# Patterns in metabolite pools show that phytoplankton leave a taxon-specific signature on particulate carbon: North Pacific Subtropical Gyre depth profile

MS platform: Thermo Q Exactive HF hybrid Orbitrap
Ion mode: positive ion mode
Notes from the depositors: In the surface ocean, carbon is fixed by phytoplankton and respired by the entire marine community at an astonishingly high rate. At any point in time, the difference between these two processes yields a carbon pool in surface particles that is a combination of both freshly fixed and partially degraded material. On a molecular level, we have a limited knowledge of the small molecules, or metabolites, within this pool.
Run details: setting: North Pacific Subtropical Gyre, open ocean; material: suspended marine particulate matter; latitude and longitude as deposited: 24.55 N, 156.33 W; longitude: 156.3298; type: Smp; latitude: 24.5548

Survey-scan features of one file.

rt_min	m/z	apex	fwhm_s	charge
0.58	256.486	4.4e5	1	-
0.58	352.953	4.4e5	2	-
0.58	200.973	2.6e5	1	-
0.59	207.485	4.5e5	2	-
0.59	178.983	4.4e5	1	-
0.59	103.051	4.4e5	2	-
0.59	279.978	4.3e5	2	-
0.59	261.461	4.2e5	2	-
0.59	307.449	4.0e5	1	-
0.59	248.955	4.0e5	2	-
0.59	273.962	3.6e5	2	-
0.59	315.438	3.6e5	1	-
0.59	274.460	3.4e5	1	-
0.59	188.987	3.2e5	2	-
0.59	239.967	3.1e5	1	-
0.59	300.075	2.8e5	2	-
0.59	331.441	4.4e5	2	-
0.59	263.051	4.3e5	2	-
0.59	143.007	4.0e5	2	-
0.59	327.422	3.8e5	2	-
0.59	472.866	3.5e5	2	-
0.59	257.498	3.5e5	2	-
0.59	219.962	3.1e5	3	-
0.59	176.524	3.0e5	2	-
0.60	198.005	4.4e5	2	-
0.60	324.267	4.4e5	2	3
0.60	357.921	4.3e5	2	-
0.60	128.495	4.2e5	2	-
0.60	263.934	4.1e5	2	-
0.60	483.375	4.0e5	2	2
0.60	212.478	3.9e5	2	-
0.60	279.960	3.8e5	2	-
0.60	480.855	3.8e5	2	-
0.60	255.945	3.7e5	2	-
0.60	169.065	3.7e5	2	-
0.60	284.004	3.6e5	2	-
0.60	283.456	3.5e5	2	-
0.60	235.481	3.5e5	3	-
0.60	140.534	3.5e5	2	-
0.60	294.451	3.4e5	3	-
0.60	243.501	3.4e5	2	-
0.60	359.912	3.4e5	2	-
0.60	398.898	3.4e5	1	-
0.60	437.905	3.3e5	2	-
0.60	221.023	3.2e5	2	-
0.60	222.656	3.2e5	2	-
0.60	322.935	3.2e5	3	-
0.60	437.404	3.1e5	2	-
0.60	138.028	3.0e5	2	-
0.60	186.497	2.8e5	2	-
0.60	174.989	2.7e5	2	-
0.60	234.983	2.5e5	3	-
0.60	300.441	2.5e5	2	-
0.60	212.952	4.5e5	2	-
0.60	144.005	4.5e5	2	-
0.60	139.487	4.4e5	2	-
0.60	292.960	4.4e5	2	-
0.60	114.498	4.4e5	2	-
0.60	195.040	4.1e5	2	-
0.60	164.518	4.1e5	3	-
0.60	425.878	4.1e5	2	-
0.60	281.939	3.9e5	2	-
0.60	105.493	3.8e5	2	-
0.60	438.403	3.7e5	2	-
0.60	285.427	3.7e5	2	-
0.60	118.473	3.7e5	2	-
0.60	165.508	3.4e5	2	-
0.60	102.971	3.3e5	2	-
0.60	346.919	3.3e5	1	-
0.60	406.887	3.2e5	2	-
0.60	148.991	3.1e5	2	-
0.60	273.950	3.1e5	2	-
0.60	203.473	2.8e5	2	-
0.60	266.437	2.6e5	2	-
0.60	120.976	2.6e5	1	-
0.61	367.400	4.5e5	2	-
0.61	503.871	4.5e5	2	2
0.61	446.391	4.5e5	1	-
0.61	359.411	4.5e5	2	-
0.61	491.364	4.5e5	2	-
0.61	243.483	4.4e5	2	-
0.61	283.954	4.4e5	2	-
0.61	432.868	4.4e5	1	-
0.61	291.929	4.3e5	2	-
0.61	238.982	4.2e5	2	-
0.61	178.997	4.2e5	2	-
0.61	333.444	4.1e5	2	-
0.61	445.393	4.1e5	1	2
0.61	217.470	4.1e5	2	-
0.61	426.895	4.0e5	2	-
0.61	161.515	4.0e5	3	-
0.61	184.531	3.8e5	3	-
0.61	312.456	3.7e5	2	-
0.61	304.468	3.7e5	2	-
0.61	240.042	3.7e5	3	-
0.61	309.940	3.6e5	2	-
0.61	372.899	3.5e5	2	-
0.61	314.977	3.4e5	2	-
0.61	306.939	3.3e5	2	-
0.61	177.949	3.3e5	2	-
0.61	357.422	3.3e5	2	-
0.61	171.501	3.2e5	3	-
0.61	148.492	3.2e5	1	-
0.61	310.441	3.1e5	2	-
0.61	231.993	3.1e5	3	-
0.61	190.505	3.1e5	1	-
0.61	368.399	3.1e5	1	-
0.61	279.437	3.0e5	2	-
0.61	358.902	3.0e5	1	-
0.61	246.989	2.9e5	3	-
0.61	222.970	2.9e5	2	-
0.61	452.893	2.8e5	2	-
0.61	183.016	2.7e5	2	-
0.61	227.457	2.7e5	2	-
0.61	135.467	2.6e5	1	-
0.61	434.884	2.6e5	2	-
0.61	231.108	2.5e5	3	-
0.61	213.982	2.1e5	2	-
0.61	155.981	4.0e5	1	-
0.61	156.997	3.4e5	2	-
0.61	220.485	2.8e5	2	-
0.63	222.920	4.0e5	1	-
0.63	510.860	3.2e5	2	-
0.63	487.844	2.8e5	2	-
0.63	231.956	3.0e5	1	-
0.72	294.782	4.4e5	1	-
0.72	490.653	4.3e5	1	-
0.72	434.691	4.2e5	1	-
0.72	352.741	4.2e5	1	-
0.72	290.788	4.0e5	1	-
0.72	376.733	4.0e5	1	-
0.72	246.853	3.6e5	1	-
0.72	428.700	3.1e5	1	-
0.72	232.829	3.0e5	1	-
0.72	222.868	4.4e5	2	-
0.72	200.877	4.4e5	2	-
0.72	270.862	4.2e5	3	-
0.72	186.897	3.9e5	1	-
0.72	183.945	3.9e5	4	-
0.72	358.836	3.6e5	3	-
0.72	271.919	3.4e5	2	-
0.72	273.916	3.3e5	2	-
0.72	167.968	3.3e5	2	-
0.72	386.761	3.2e5	1	-
0.72	224.865	3.2e5	2	-
0.72	98.919	3.2e5	2	-
0.72	290.848	2.9e5	1	-
0.72	246.955	2.9e5	1	-
0.72	454.767	2.7e5	2	-
0.72	124.898	2.5e5	1	-
0.72	126.896	2.2e5	1	-
0.72	202.874	2.1e5	1	-
0.72	287.897	1.7e5	5	-
0.73	654.717	4.5e5	2	-
0.73	324.869	4.2e5	2	-
0.73	472.810	4.1e5	2	-
0.73	518.803	4.0e5	1	-
0.73	640.755	4.0e5	2	-
0.73	396.808	3.9e5	2	-
0.73	664.746	3.9e5	2	-
0.73	148.935	3.9e5	2	-
0.73	576.761	3.8e5	1	-
0.73	300.877	3.7e5	3	-
0.73	394.811	3.7e5	3	-
0.73	392.857	3.5e5	2	-
0.73	366.868	3.5e5	3	-
0.73	700.710	3.5e5	2	-
0.73	530.768	3.5e5	1	-
0.73	368.865	3.4e5	2	-
0.73	314.858	3.4e5	3	-
0.73	283.945	3.2e5	3	-
0.73	462.798	3.0e5	2	-
0.73	426.823	3.0e5	2	-
0.73	464.796	2.9e5	2	-
0.73	258.932	2.9e5	3	-
0.73	346.863	2.7e5	1	-
0.73	358.843	2.6e5	1	-
0.73	424.826	2.6e5	3	-
0.73	193.131	2.3e5	4	-
0.73	494.810	2.2e5	2	-
0.73	316.855	2.0e5	4	-
0.73	173.079	1.9e5	4	-
0.73	440.804	1.9e5	3	-
0.73	142.919	1.5e5	4	-
0.73	650.784	4.2e5	2	-
0.73	286.907	4.2e5	2	-
0.73	338.850	4.1e5	3	-
0.73	165.064	4.1e5	3	-
0.73	674.775	3.9e5	1	-
0.73	490.870	3.7e5	2	-
0.73	234.894	3.7e5	2	-
0.73	672.778	3.3e5	1	-
0.73	434.855	3.2e5	2	-
0.73	177.135	2.9e5	1	-
0.73	718.771	2.9e5	1	-
0.73	720.768	2.8e5	1	-
0.73	215.137	2.7e5	2	-
0.73	436.852	2.7e5	2	-
0.73	778.726	2.6e5	2	-
0.73	504.839	2.2e5	2	-
